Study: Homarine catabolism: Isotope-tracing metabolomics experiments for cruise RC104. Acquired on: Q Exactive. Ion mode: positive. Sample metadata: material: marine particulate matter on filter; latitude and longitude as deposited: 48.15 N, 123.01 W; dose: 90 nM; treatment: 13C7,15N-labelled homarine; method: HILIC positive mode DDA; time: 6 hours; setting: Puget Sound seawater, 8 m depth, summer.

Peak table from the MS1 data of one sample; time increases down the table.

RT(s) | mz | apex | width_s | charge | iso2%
548 | 242.8798 | 1.1e4 | 51 | - | -
548 | 263.0061 | 1.0e4 | 18 | - | -
548 | 298.8059 | 7.5e3 | 27 | - | -
548 | 101.0349 | 7.1e3 | 10 | - | -
549 | 228.9839 | 1.3e4 | 45 | - | -
549 | 185.0771 | 8.7e3 | 44 | - | -
549 | 171.0763 | 8.4e3 | 56 | - | -
551 | 261.0388 | 9.4e3 | 14 | - | -
551 | 174.0504 | 6.9e3 | 17 | - | -
552 | 140.0375 | 2.4e4 | 26 | - | -
554 | 358.2698 | 2.4e4 | 23 | 1 | -
554 | 213.0940 | 8.9e3 | 32 | - | -
554 | 143.0550 | 7.9e3 | 57 | - | -
554 | 142.1226 | 7.1e3 | 44 | - | -
555 | 198.1237 | 5.0e4 | 19 | - | -
555 | 168.0655 | 2.5e4 | 17 | - | -
555 | 347.8862 | 1.5e4 | 50 | - | -
555 | 116.0021 | 1.3e4 | 100 | - | -
555 | 351.7412 | 8.0e3 | 26 | - | -
555 | 261.0082 | 7.2e3 | 14 | - | -
556 | 241.9598 | 2.4e4 | 49 | - | -
556 | 159.0764 | 1.7e4 | 44 | - | -
556 | 154.1338 | 1.1e4 | 23 | - | -
556 | 95.0859 | 8.1e3 | 66 | - | -
556 | 352.2591 | 6.9e3 | 24 | - | -
556 | 236.0737 | 6.6e3 | 11 | - | -
558 | 114.1109 | 5.0e4 | 202 | - | -
558 | 202.9664 | 2.2e4 | 48 | - | -
558 | 102.0223 | 1.1e4 | 48 | - | -
558 | 123.0073 | 1.0e4 | 44 | - | -
558 | 118.0351 | 1.0e4 | 54 | - | -
558 | 194.1023 | 6.9e3 | 15 | - | -
558 | 114.1046 | 6.6e3 | 58 | - | -
559 | 302.9345 | 8.9e3 | 35 | - | -
559 | 227.0181 | 8.0e3 | 8 | - | -
559 | 162.0760 | 8.0e3 | 25 | - | -
560 | 184.0567 | 7.8e3 | 49 | - | -
562 | 140.0211 | 2.2e4 | 117 | - | -
562 | 314.0007 | 1.2e4 | 29 | - | -
562 | 162.9844 | 1.1e4 | 37 | - | -
